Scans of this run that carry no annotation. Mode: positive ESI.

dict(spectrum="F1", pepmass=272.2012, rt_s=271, mass=[147.068,158.060,159.068,160.072,168.081,172.075,173.081,175.063,184.075,185.082,186.089,187.093,188.071,198.090,199.095,200.107,270.186,272.201], int=[1.3,1.0,32.8,3.9,2.6,16.2,2.8,4.7,24.4,12.3,4.8,0.8,1.4,1.8,0.7,0.7,41.1,100.0])

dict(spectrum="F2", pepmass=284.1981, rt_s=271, mass=[146.061,158.059,159.067,160.074,162.055,172.075,174.055,175.062,176.070,183.066,184.075,185.081,186.060,188.070,198.089,212.105,226.121,240.138], int=[14.8,24.1,50.9,16.4,19.2,29.2,15.5,27.2,10.6,22.5,68.8,21.2,18.2,9.0,100.0,16.4,11.8,9.8])

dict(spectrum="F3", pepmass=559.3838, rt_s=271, mass=[102.092,111.058,159.063,172.071,186.085,187.091,199.095,254.148,270.184,271.187,272.199,273.207,275.184,284.202,286.178,287.187,288.193,289.195], int=[2.2,2.6,3.9,4.6,2.3,2.4,3.0,2.2,46.1,18.6,100.0,11.1,2.2,3.5,46.4,13.0,63.5,9.1])

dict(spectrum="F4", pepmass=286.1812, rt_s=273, mass=[158.060,159.068,160.075,162.054,172.075,174.054,175.062,176.068,183.067,184.075,185.080,186.084,188.070,198.091,199.095,212.108,284.201,286.181], int=[15.1,87.2,9.9,20.1,26.9,5.5,27.8,8.3,12.5,53.2,12.7,14.0,9.7,62.5,9.0,11.3,8.0,100.0])

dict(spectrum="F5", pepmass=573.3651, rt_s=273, mass=[85.061,142.086,162.048,172.075,186.094,217.969,256.981,270.185,272.203,273.198,284.207,286.179,287.185,288.199,289.196,298.218,299.221,364.351], int=[5.5,5.1,6.0,5.1,4.8,5.2,6.2,10.8,10.6,6.6,17.6,100.0,21.3,60.8,10.2,15.1,8.6,4.8])

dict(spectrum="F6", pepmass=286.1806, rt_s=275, mass=[146.059,158.060,159.068,160.073,162.055,172.076,174.054,175.062,183.068,184.075,185.082,186.084,188.070,198.092,199.096,212.107,284.200,286.182], int=[7.1,14.6,85.7,14.3,24.5,29.1,8.4,29.3,12.9,41.3,13.0,18.5,7.3,55.3,11.0,9.1,31.2,100.0])

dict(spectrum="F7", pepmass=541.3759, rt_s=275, mass=[159.066,185.083,270.187,271.189,272.201,273.205], int=[1.2,2.3,100.0,20.3,82.7,9.4])

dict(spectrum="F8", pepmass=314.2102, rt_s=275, mass=[158.056,159.067,160.071,172.075,174.056,175.062,176.068,184.072,185.081,186.090,188.072,196.075,210.090,211.098,226.138,230.123,296.197,314.211], int=[13.6,100.0,11.4,32.3,12.2,37.2,16.9,32.3,20.0,10.9,13.4,8.0,14.9,9.8,7.8,7.8,14.0,79.5])

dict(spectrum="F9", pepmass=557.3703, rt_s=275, mass=[159.060,172.077,185.087,198.093,260.159,270.186,271.190,272.201,273.206,284.204,285.199,286.179,287.179,288.195,289.198,318.786,335.864,520.289], int=[1.5,2.7,1.4,3.8,2.2,100.0,21.2,91.1,16.5,19.4,5.3,61.2,6.5,27.6,5.5,1.7,2.1,1.9])

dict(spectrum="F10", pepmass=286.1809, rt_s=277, mass=[146.060,158.060,159.068,162.055,172.074,174.055,175.062,176.069,183.067,184.075,185.083,186.067,188.070,198.091,199.094,240.138,284.200,286.181], int=[6.9,10.0,63.2,15.0,22.6,8.1,40.6,6.3,12.0,36.6,10.2,9.5,14.3,44.0,7.5,6.8,8.3,100.0])

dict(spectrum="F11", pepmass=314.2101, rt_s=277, mass=[147.060,158.060,159.069,162.055,172.077,175.061,176.069,184.076,185.080,186.091,188.067,189.071,196.074,198.090,203.100,216.099,312.196,314.211], int=[13.0,11.9,55.0,12.8,49.0,19.8,18.5,34.1,18.1,10.8,10.9,10.0,21.7,13.2,11.5,16.6,11.2,100.0])

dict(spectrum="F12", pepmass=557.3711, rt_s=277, mass=[162.056,183.218,185.081,270.185,271.193,272.199,273.206,274.200,284.201,285.209,286.178,287.180,288.193,289.198,298.211,353.291,381.210,381.658], int=[2.8,2.3,3.8,22.8,9.0,100.0,19.5,2.4,5.0,2.8,28.3,11.1,32.9,7.5,2.6,2.5,1.8,2.8])

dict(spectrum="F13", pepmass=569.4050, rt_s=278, mass=[159.068,270.181,271.181,272.199,273.204,275.195,278.217,286.180,287.185,288.203,289.189,296.201,297.202,298.218,299.220,300.191,301.136,447.215], int=[5.3,14.2,9.4,100.0,10.3,6.2,5.3,38.4,8.6,4.8,6.8,25.4,19.5,88.6,18.2,16.9,6.2,5.3])

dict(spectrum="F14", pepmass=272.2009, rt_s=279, mass=[158.059,159.067,160.072,161.071,168.080,172.075,173.079,175.061,184.074,185.081,186.084,200.102,270.185,272.202], int=[0.7,25.7,4.3,0.8,2.3,15.5,3.0,2.8,12.0,7.2,2.1,0.9,15.7,100.0])

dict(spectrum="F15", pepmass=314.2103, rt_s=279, mass=[146.054,158.059,159.067,160.076,162.052,172.075,175.066,176.066,184.075,186.090,188.069,198.087,199.094,202.087,212.107,216.100,296.201,314.213], int=[10.7,21.6,76.6,18.6,9.2,46.3,17.0,9.7,34.8,12.2,18.7,20.4,16.1,10.6,11.4,10.7,10.0,100.0])

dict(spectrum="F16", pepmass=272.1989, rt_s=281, mass=[146.059,158.060,159.068,160.071,161.084,168.083,172.076,173.083,174.053,175.065,184.077,185.081,186.086,188.073,198.086,200.068,270.186,272.201], int=[2.5,1.9,25.8,3.6,1.5,2.5,13.3,4.0,1.7,3.2,15.4,9.3,5.9,3.3,1.3,1.5,28.0,100.0])

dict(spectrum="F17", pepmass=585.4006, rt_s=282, mass=[159.069,160.078,216.101,245.036,282.176,283.119,286.173,288.193,289.198,294.930,296.201,298.217,299.218,300.194,301.192,314.127,314.211,393.872], int=[4.9,3.4,3.2,6.0,3.1,2.9,3.4,48.2,10.5,4.1,30.9,100.0,24.3,12.3,4.7,3.3,4.3,4.3])

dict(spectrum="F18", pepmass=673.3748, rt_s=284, mass=[171.055,211.126,212.132,254.139,257.064,288.194,315.103,316.107,317.102,333.121,357.177,381.261,381.672,382.264,503.241,527.315,539.792,673.381], int=[7.5,26.3,8.2,10.8,8.2,24.7,50.5,17.0,11.9,33.0,11.3,83.7,8.2,13.1,30.4,43.6,11.6,100.0])

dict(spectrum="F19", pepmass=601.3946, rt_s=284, mass=[162.052,174.053,212.100,247.998,270.185,286.173,288.194,289.187,298.215,299.215,312.195,313.235,314.211,315.217,316.217,364.705,374.940,503.246], int=[4.3,6.0,4.0,3.8,7.9,7.6,100.0,10.1,4.8,4.1,6.1,4.6,99.9,39.0,4.8,4.3,5.1,3.8])

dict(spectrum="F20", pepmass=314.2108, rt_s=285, mass=[158.060,159.067,160.073,162.056,172.075,173.077,174.056,175.060,176.065,184.073,185.080,188.069,198.089,210.092,216.104,226.124,296.198,314.211], int=[12.8,61.8,17.5,11.8,57.8,6.5,7.2,19.0,8.9,21.5,6.9,11.2,11.7,7.7,7.2,5.9,16.8,100.0])

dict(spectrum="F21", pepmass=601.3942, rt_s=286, mass=[153.001,172.072,201.106,243.044,276.773,286.180,288.197,289.207,312.196,314.103,314.210,315.215,316.219,318.206,373.139,392.165,432.908,598.690], int=[2.9,5.8,3.2,3.5,3.0,7.8,28.7,5.9,11.5,3.6,100.0,12.7,3.2,3.4,3.5,3.2,3.3,4.5])

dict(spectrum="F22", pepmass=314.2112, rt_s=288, mass=[146.058,158.058,159.066,160.073,162.055,172.076,175.061,176.069,184.074,185.078,188.068,196.072,198.089,212.106,216.101,296.201,312.196,314.210], int=[7.0,16.0,53.0,13.7,13.1,31.1,17.2,6.9,30.7,10.4,12.7,8.6,8.5,8.1,12.0,9.6,6.5,100.0])

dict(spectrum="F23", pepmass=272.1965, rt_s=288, mass=[143.015,145.053,146.037,159.068,160.077,168.083,170.089,172.075,175.059,184.073,185.080,186.083,187.069,188.075,191.145,199.078,270.185,272.198], int=[4.6,4.6,3.8,29.2,6.7,6.3,4.7,24.5,5.1,38.7,13.8,9.2,5.2,9.7,3.7,3.7,22.4,100.0])

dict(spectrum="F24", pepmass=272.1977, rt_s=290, mass=[116.051,141.055,158.065,159.069,172.081,174.061,175.057,176.060,177.068,184.074,185.078,186.057,188.068,198.090,242.171,270.184,270.311,272.198], int=[3.6,4.1,3.0,28.3,8.9,3.7,14.7,3.1,3.7,12.0,10.2,7.2,2.9,4.2,2.5,18.7,3.8,100.0])

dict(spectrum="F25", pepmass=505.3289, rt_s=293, mass=[69.071,83.092,93.066,97.069,107.078,111.112,113.097,130.125,135.113,153.129,154.132,171.138,172.149,173.137,177.110,237.050,249.063,263.035], int=[4.1,4.7,5.1,4.6,4.2,4.0,6.2,4.0,17.2,100.0,7.9,28.3,6.8,4.0,5.1,5.0,4.0,5.0])

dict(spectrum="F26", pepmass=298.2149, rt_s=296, mass=[130.066,159.067,160.066,168.082,170.059,172.075,173.079,175.063,184.076,185.082,186.089,196.080,198.090,199.101,210.090,212.107,296.199,298.217], int=[1.8,40.2,1.9,3.0,3.4,31.3,3.8,1.6,24.4,11.0,9.0,3.4,5.6,2.2,3.3,2.7,8.7,100.0])

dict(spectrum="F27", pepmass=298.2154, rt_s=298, mass=[120.044,159.067,160.077,168.082,170.059,172.076,173.078,183.073,184.076,185.083,186.093,196.075,198.090,200.100,210.089,211.094,296.201,298.217], int=[2.0,37.8,4.2,5.5,2.0,19.9,10.7,2.1,42.8,28.4,11.0,1.6,11.6,3.8,3.2,1.8,13.0,100.0])

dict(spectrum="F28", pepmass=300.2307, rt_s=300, mass=[130.059,158.063,159.068,160.071,168.083,172.075,173.081,174.084,184.074,185.081,186.087,198.090,199.097,200.097,214.121,228.134,298.217,300.233], int=[1.0,0.9,33.0,2.9,1.6,18.7,4.0,0.9,25.3,14.6,5.9,2.7,2.9,0.9,1.5,0.8,58.0,100.0])

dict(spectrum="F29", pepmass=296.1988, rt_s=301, mass=[145.052,156.076,158.060,159.067,160.075,168.083,172.076,183.067,184.075,185.082,186.090,196.074,198.090,200.113,210.089,211.099,225.111,296.198], int=[3.2,2.6,2.9,31.4,3.5,11.3,14.3,7.5,100.0,42.5,7.8,3.2,14.0,2.5,10.7,8.6,2.7,26.2])

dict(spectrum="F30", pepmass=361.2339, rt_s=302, mass=[69.069,95.087,96.084,97.064,105.050,107.085,135.114,153.128,154.131,159.036,163.154,164.149,171.134,204.110,211.135,233.150,249.105,361.234], int=[2.8,2.6,2.0,2.4,2.3,11.8,4.2,4.3,5.7,2.0,1.8,1.6,3.0,2.0,3.1,2.2,5.7,100.0])

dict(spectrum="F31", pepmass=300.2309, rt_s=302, mass=[145.055,158.063,159.067,160.072,168.080,172.075,173.081,174.083,183.072,184.074,185.082,186.089,198.091,199.086,214.125,298.218,300.233], int=[0.7,1.3,27.0,4.5,3.6,19.3,4.8,1.4,0.9,26.5,9.9,6.0,3.0,0.7,1.4,55.9,100.0])

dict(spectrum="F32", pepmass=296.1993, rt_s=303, mass=[110.931,145.052,158.055,159.069,160.073,168.080,172.074,173.081,183.069,184.075,185.083,186.089,198.091,199.092,200.110,210.091,211.097,296.203], int=[3.0,3.8,3.4,29.0,11.1,15.1,44.5,6.9,3.5,100.0,51.1,10.8,22.3,3.9,2.9,19.3,11.3,30.6])

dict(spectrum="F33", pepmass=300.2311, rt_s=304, mass=[118.064,145.048,158.061,159.067,160.072,168.080,172.075,173.080,175.067,184.075,185.082,186.088,187.093,198.091,199.098,200.102,298.217,300.233], int=[0.8,1.3,1.2,29.8,6.2,2.8,18.1,5.2,1.4,24.0,8.7,4.6,0.9,3.9,1.3,1.1,47.9,100.0])

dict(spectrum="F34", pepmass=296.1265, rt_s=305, mass=[120.046,130.073,158.059,159.069,163.105,165.056,167.072,168.080,170.056,172.074,173.082,177.042,184.075,185.083,186.090,198.091,199.095,210.088], int=[2.4,3.2,7.0,43.7,3.6,2.8,2.5,10.4,3.3,13.4,6.3,2.7,100.0,24.7,15.0,9.9,4.0,8.5])

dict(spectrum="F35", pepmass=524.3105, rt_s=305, mass=[71.054,87.042,169.047,187.052,211.132,212.132,242.150,245.095,281.042,317.123,328.129,330.155,333.183,357.183,358.197,379.240,380.255,381.259], int=[8.8,8.8,13.4,12.6,100.0,9.0,8.8,9.6,8.5,14.0,8.2,8.2,8.8,80.0,8.5,14.2,8.5,90.1])

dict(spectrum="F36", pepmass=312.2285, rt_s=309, mass=[146.061,158.060,159.066,160.076,162.056,172.076,173.082,175.061,183.067,184.073,185.083,186.059,188.072,197.079,198.089,216.101,310.215,312.231], int=[8.2,6.2,68.3,19.3,5.0,28.7,7.5,22.8,6.6,20.4,9.1,11.1,13.6,5.8,27.6,6.6,14.9,100.0])

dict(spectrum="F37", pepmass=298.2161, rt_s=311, mass=[158.059,159.068,160.073,162.049,168.081,169.080,172.075,173.082,184.075,185.082,186.090,187.093,198.091,199.095,200.104,212.106,214.125,298.217], int=[2.0,41.7,3.6,0.9,7.0,1.2,26.5,5.3,54.9,23.8,11.1,0.7,6.9,1.3,0.9,1.2,1.3,100.0])

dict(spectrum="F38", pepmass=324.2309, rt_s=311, mass=[146.018,159.067,160.076,172.075,173.080,182.094,183.064,184.077,185.081,186.090,197.077,198.090,199.095,210.095,212.104,224.110,240.131,324.232], int=[5.8,39.4,23.7,100.0,12.7,4.6,5.0,31.1,8.5,7.6,6.5,41.1,14.2,4.7,5.5,5.2,5.3,87.8])

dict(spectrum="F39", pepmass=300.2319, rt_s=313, mass=[130.060,158.059,159.067,160.071,168.082,172.075,173.082,184.075,185.082,186.089,187.091,198.091,199.096,200.102,298.217,300.232], int=[0.5,0.7,23.7,3.0,2.3,16.5,3.1,17.2,6.4,2.7,0.6,2.2,0.8,0.6,33.6,100.0])

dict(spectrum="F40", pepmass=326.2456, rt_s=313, mass=[159.066,160.076,172.075,173.083,183.068,184.075,185.083,186.089,190.037,198.091,199.097,200.103,211.097,212.105,239.125,256.166,324.231,326.247], int=[17.7,9.3,48.6,7.7,4.1,20.7,11.1,7.5,4.6,24.3,2.8,4.8,4.4,4.2,2.9,4.1,42.8,100.0])

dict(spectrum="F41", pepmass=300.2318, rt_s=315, mass=[119.048,131.078,146.062,158.055,159.068,160.072,161.082,172.077,173.083,174.083,184.074,185.083,186.088,198.088,200.068,214.122,298.218,300.232], int=[0.6,0.7,0.6,0.6,26.0,4.5,0.8,15.1,1.8,1.5,8.6,3.6,2.2,1.7,0.8,1.2,14.6,100.0])

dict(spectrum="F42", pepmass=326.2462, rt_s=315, mass=[158.054,159.067,160.074,172.075,173.078,175.065,184.074,185.084,186.087,190.027,198.089,199.096,200.101,210.096,214.121,254.156,324.230,326.247], int=[3.1,25.0,8.5,36.4,12.0,2.5,16.2,5.2,2.9,3.9,20.2,4.6,2.4,4.2,2.5,2.2,39.8,100.0])

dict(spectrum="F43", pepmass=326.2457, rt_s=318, mass=[158.062,159.063,160.071,172.075,173.078,175.068,184.073,185.080,186.089,190.026,198.089,199.097,202.086,224.104,226.121,310.225,324.230,326.247], int=[3.6,21.8,5.3,44.6,6.6,5.2,13.8,7.2,4.8,7.1,15.2,7.4,5.4,4.4,5.3,3.8,41.4,100.0])

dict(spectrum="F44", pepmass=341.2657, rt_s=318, mass=[67.055,158.061,159.068,161.076,162.056,172.077,174.035,176.067,184.084,185.084,196.082,200.068,222.082,223.100,230.113,244.125,280.166,324.233], int=[27.2,75.5,100.0,18.4,19.7,36.1,21.8,35.4,43.5,19.0,38.8,18.4,18.4,20.4,22.4,19.7,18.4,61.9])

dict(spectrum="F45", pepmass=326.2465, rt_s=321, mass=[145.051,158.056,159.067,160.075,161.072,172.075,173.082,183.065,184.074,185.081,186.091,198.091,199.099,211.090,212.106,238.122,324.232,326.246], int=[1.2,1.4,15.2,6.3,1.2,28.0,4.8,2.2,12.4,4.2,4.6,11.9,2.6,1.8,2.3,1.5,35.7,100.0])

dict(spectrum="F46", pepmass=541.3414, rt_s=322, mass=[89.060,172.977,197.116,210.117,211.127,213.056,219.128,248.047,268.166,326.249,357.187,375.197,395.276,396.290,441.202,465.033,502.843,541.342], int=[4.4,4.8,8.0,6.4,12.2,5.4,6.1,4.4,4.4,4.6,11.7,4.8,8.2,5.4,4.8,5.9,4.9,100.0])

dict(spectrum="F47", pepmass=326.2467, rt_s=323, mass=[159.066,160.071,168.076,172.074,173.081,183.067,184.075,185.079,186.087,190.031,198.092,199.098,200.103,210.090,224.109,256.161,324.231,326.246], int=[23.8,3.7,2.3,49.7,11.5,2.2,15.9,7.0,8.7,2.2,15.5,3.3,4.9,3.0,2.1,2.7,36.0,100.0])

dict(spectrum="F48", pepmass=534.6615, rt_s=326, mass=[80.058,85.033,89.063,95.085,135.117,137.130,138.132,153.127,154.130,155.145,161.130,171.137,172.143,179.145,180.142,181.159,199.168,531.383], int=[7.2,7.0,6.4,16.2,25.4,15.6,9.8,100.0,17.6,6.6,13.8,36.7,6.6,13.2,9.6,13.6,12.0,13.6])

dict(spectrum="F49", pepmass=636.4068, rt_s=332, mass=[133.086,259.152,280.287,281.266,311.250,350.264,367.253,379.172,381.260,434.913,597.190,633.415,633.916,634.428,636.403], int=[8.4,10.5,12.2,8.0,11.4,10.1,11.4,10.5,8.9,11.0,9.3,38.0,5.5,16.5,100.0])

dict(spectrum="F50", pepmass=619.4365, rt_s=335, mass=[176.136,258.137,265.179,316.084,318.195,331.254,377.300,380.240,399.253,448.213,456.074,481.381,603.499,614.905,616.426,617.550,619.439], int=[4.8,6.3,8.8,6.5,6.3,5.8,5.3,5.3,8.0,5.5,6.5,5.0,6.8,4.8,5.3,6.5,100.0])

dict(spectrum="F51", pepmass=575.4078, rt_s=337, mass=[142.025,186.050,190.115,233.121,272.127,272.200,273.206,288.190,290.209,302.165,304.185,316.220,379.170,380.203,397.180,407.201,408.205,575.415], int=[7.0,7.0,10.9,7.0,7.3,7.3,7.5,6.7,7.5,7.5,7.8,9.6,48.2,9.6,6.2,14.2,7.0,100.0])

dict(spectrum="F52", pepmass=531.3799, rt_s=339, mass=[69.069,97.067,107.012,111.079,111.126,125.099,135.119,137.131,153.128,155.137,163.149,171.138,179.142,181.157,182.159,199.170,242.138,370.288], int=[6.1,9.4,6.1,10.1,7.9,8.0,44.1,11.4,100.0,14.2,45.6,68.2,19.9,63.1,10.0,35.8,6.1,6.3])

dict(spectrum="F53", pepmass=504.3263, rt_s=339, mass=[171.005,172.132,246.154,266.936,280.145,286.173,319.127,320.154,333.183,401.958,443.332,501.337,502.002,502.334,504.324], int=[7.0,6.2,6.5,5.2,5.5,8.3,12.0,6.5,5.7,5.2,5.7,16.2,5.5,8.0,100.0])

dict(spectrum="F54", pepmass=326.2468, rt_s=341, mass=[47.953,100.029,120.039,146.026,158.057,159.064,160.074,162.081,172.073,173.078,184.072,185.087,198.095,202.083,217.067,235.081,242.150,326.247], int=[6.5,5.5,7.5,5.5,5.9,15.0,18.8,6.1,21.9,5.9,31.4,9.9,12.1,7.9,6.5,5.9,6.7,100.0])

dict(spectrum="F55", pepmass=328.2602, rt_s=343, mass=[159.066,160.068,168.090,172.072,173.087,179.024,184.069,184.207,185.080,186.090,187.095,190.030,199.095,221.114,287.122,291.143,326.247,328.261], int=[16.1,3.8,5.5,18.9,6.4,5.0,4.1,4.1,9.7,11.0,4.1,7.9,5.4,3.6,4.0,4.9,44.9,100.0])

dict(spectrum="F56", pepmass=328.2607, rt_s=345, mass=[90.034,142.999,146.118,159.072,160.066,172.076,173.078,184.072,185.083,186.091,191.048,213.104,213.923,214.119,244.168,249.093,326.247,328.262], int=[5.6,4.7,6.2,16.1,10.5,19.4,4.9,17.6,5.8,11.2,3.6,5.6,4.9,5.1,4.0,4.3,66.7,100.0])

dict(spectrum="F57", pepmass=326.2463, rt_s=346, mass=[82.061,130.029,143.091,146.023,147.029,159.066,172.071,173.073,183.063,184.074,185.079,186.094,198.092,211.135,239.115,273.127,294.131,326.247], int=[4.0,4.6,5.7,6.6,4.6,16.5,12.8,13.2,3.6,40.0,20.7,5.0,6.8,4.0,4.7,4.7,5.3,100.0])

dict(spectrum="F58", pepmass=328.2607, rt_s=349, mass=[146.026,159.069,172.071,173.083,174.073,176.060,181.051,184.075,185.080,186.089,190.036,198.090,200.086,221.133,273.137,284.214,326.247,328.262], int=[4.4,27.2,47.8,10.7,6.1,6.1,4.8,19.7,12.3,5.1,3.9,3.6,4.2,4.2,4.4,4.1,82.1,100.0])

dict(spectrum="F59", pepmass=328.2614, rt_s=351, mass=[144.053,159.066,168.078,172.074,173.087,175.063,179.024,184.077,185.079,186.090,188.073,198.089,213.085,227.107,284.203,326.247,326.381,328.263], int=[3.4,14.0,3.3,15.0,3.8,5.6,3.8,15.8,6.3,3.1,3.1,4.6,4.0,3.7,3.5,32.8,3.1,100.0])

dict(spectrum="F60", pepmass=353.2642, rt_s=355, mass=[107.085,131.071,151.115,159.073,172.073,173.085,184.073,185.083,186.099,187.095,195.104,200.104,211.098,224.110,228.131,268.261,330.188,353.262], int=[16.9,18.1,15.8,17.5,100.0,13.6,15.3,37.3,40.1,15.3,18.6,13.6,13.6,15.3,15.3,15.8,17.5,33.3])

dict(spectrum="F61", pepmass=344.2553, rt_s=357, mass=[159.064,162.056,172.073,173.086,175.059,180.082,186.085,202.111,214.118,228.097,240.143,254.087,256.164,324.238,326.243,328.290,342.239,344.252], int=[12.8,14.3,24.2,9.9,8.1,6.7,7.4,5.9,5.9,5.2,6.4,6.9,8.1,5.7,6.4,6.2,25.2,100.0])

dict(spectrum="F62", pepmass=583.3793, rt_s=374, mass=[169.051,187.051,197.041,213.075,239.162,240.174,273.200,323.113,341.113,385.221,386.216,413.281,437.321,438.315,563.348,564.365,580.852,583.382], int=[8.0,9.7,8.0,10.4,49.5,9.3,10.7,8.6,9.3,41.2,8.3,15.2,30.4,14.2,28.4,11.1,10.0,100.0])

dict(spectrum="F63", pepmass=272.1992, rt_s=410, mass=[146.057,147.060,159.069,168.078,172.077,175.063,184.074,185.087,186.061,188.067,197.229,198.089,201.079,214.081,228.116,270.185,272.200], int=[9.0,6.7,34.5,9.8,14.9,13.8,25.0,8.7,16.0,10.1,5.3,5.9,9.6,6.7,8.7,43.5,100.0])

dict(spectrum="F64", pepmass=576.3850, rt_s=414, mass=[117.097,145.080,175.067,286.184,287.187,288.194,302.177,413.244,431.160,445.182,500.475,527.364,537.331,538.317,556.354,574.420,574.817,576.390], int=[14.6,16.4,17.5,19.3,45.6,55.0,26.9,14.6,14.6,21.1,16.4,14.6,25.7,25.1,21.1,18.7,18.7,100.0])

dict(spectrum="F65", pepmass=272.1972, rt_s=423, mass=[145.050,146.064,147.068,149.053,159.067,160.069,168.075,171.105,172.075,173.076,175.059,184.076,185.083,186.058,198.089,214.109,228.145,270.181], int=[19.0,12.8,10.4,9.9,100.0,13.3,12.8,11.4,61.1,27.0,52.6,75.3,56.9,17.1,15.6,9.9,11.4,74.4])

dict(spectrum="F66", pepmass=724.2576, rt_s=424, mass=[226.952,241.191,335.022,359.044,369.065,381.065,399.074,415.108,417.102,433.122,627.172,667.196,668.200,669.201,683.231,684.235,685.225,686.227], int=[3.3,4.7,3.6,3.3,3.3,3.7,3.8,6.3,4.0,4.0,3.7,10.5,4.8,4.4,100.0,26.0,38.4,8.7])

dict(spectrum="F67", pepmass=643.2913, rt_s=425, mass=[171.054,251.118,252.130,260.162,270.182,274.148,286.182,290.186,293.173,302.142,336.190,375.160,375.308,413.268,441.302,477.325,579.409,643.291], int=[4.7,4.7,3.6,5.5,4.6,3.9,3.9,3.9,3.5,3.5,3.6,6.5,5.2,4.9,5.0,5.4,3.9,100.0])

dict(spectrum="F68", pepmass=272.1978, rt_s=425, mass=[146.056,158.056,159.068,160.074,168.075,170.055,172.071,173.073,174.111,175.062,183.062,184.072,185.086,186.063,188.064,199.059,270.185,272.199], int=[5.3,8.6,17.8,12.2,15.0,5.6,21.6,6.9,4.8,13.5,13.5,12.0,15.0,10.9,15.0,6.9,61.1,100.0])

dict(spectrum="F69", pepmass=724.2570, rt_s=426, mass=[271.065,333.028,335.030,359.048,399.074,401.081,415.111,493.137,549.227,611.125,627.171,667.198,669.198,683.235,684.234,685.234,686.230,687.242], int=[3.2,5.9,3.2,3.8,6.3,3.2,3.4,2.8,2.8,4.6,4.8,17.7,3.3,100.0,28.6,53.5,7.2,3.6])

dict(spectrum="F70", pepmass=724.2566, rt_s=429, mass=[223.048,231.140,241.192,301.128,349.070,415.097,417.115,433.115,627.176,667.197,668.200,669.190,683.231,684.234,685.232,686.230,701.231,721.349], int=[4.7,4.0,4.8,4.1,4.5,6.0,8.8,5.2,4.4,12.7,8.3,11.0,100.0,26.3,45.4,16.3,5.7,4.6])

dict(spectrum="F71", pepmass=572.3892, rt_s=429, mass=[186.050,202.119,248.124,258.147,260.170,266.135,276.158,286.177,288.193,298.223,311.300,314.214,368.353,369.349,400.246,460.264,512.372,572.396], int=[12.4,23.8,20.1,12.2,10.2,41.4,9.1,40.0,8.1,8.8,12.0,14.9,18.6,20.1,35.7,40.7,22.6,100.0])

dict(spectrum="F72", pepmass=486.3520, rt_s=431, mass=[150.129,248.097,262.110,284.159,286.183,300.085,312.196,314.193,333.275,374.124,374.226,375.219,376.223,404.247,439.443,483.380,484.380,486.350], int=[7.8,8.0,5.3,8.0,6.4,7.2,5.8,9.4,7.8,8.6,64.6,12.5,6.6,8.9,5.5,11.6,6.6,100.0])

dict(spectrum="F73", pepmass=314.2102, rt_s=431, mass=[93.059,132.073,146.061,147.067,149.076,159.068,160.043,174.052,175.063,184.068,186.047,188.070,189.079,200.067,230.103,312.196,312.359,314.206], int=[6.0,8.6,11.2,8.8,7.9,13.5,5.6,11.2,22.1,7.7,12.9,21.0,14.2,6.9,6.2,22.3,7.9,100.0])

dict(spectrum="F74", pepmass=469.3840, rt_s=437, mass=[85.067,115.098,149.131,239.075,275.269,311.292,321.169,328.322,368.344,369.393,382.306,385.166,428.292,449.347,469.382], int=[2.6,2.1,3.2,3.2,2.3,13.0,3.1,2.9,11.8,2.2,2.3,2.2,3.8,2.6,100.0])

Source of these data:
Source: Pseudomonas aeruginosa
Acquired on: microTOF LC
Extract: ethyl acetate/methanol
Strain: PA14
Genotype: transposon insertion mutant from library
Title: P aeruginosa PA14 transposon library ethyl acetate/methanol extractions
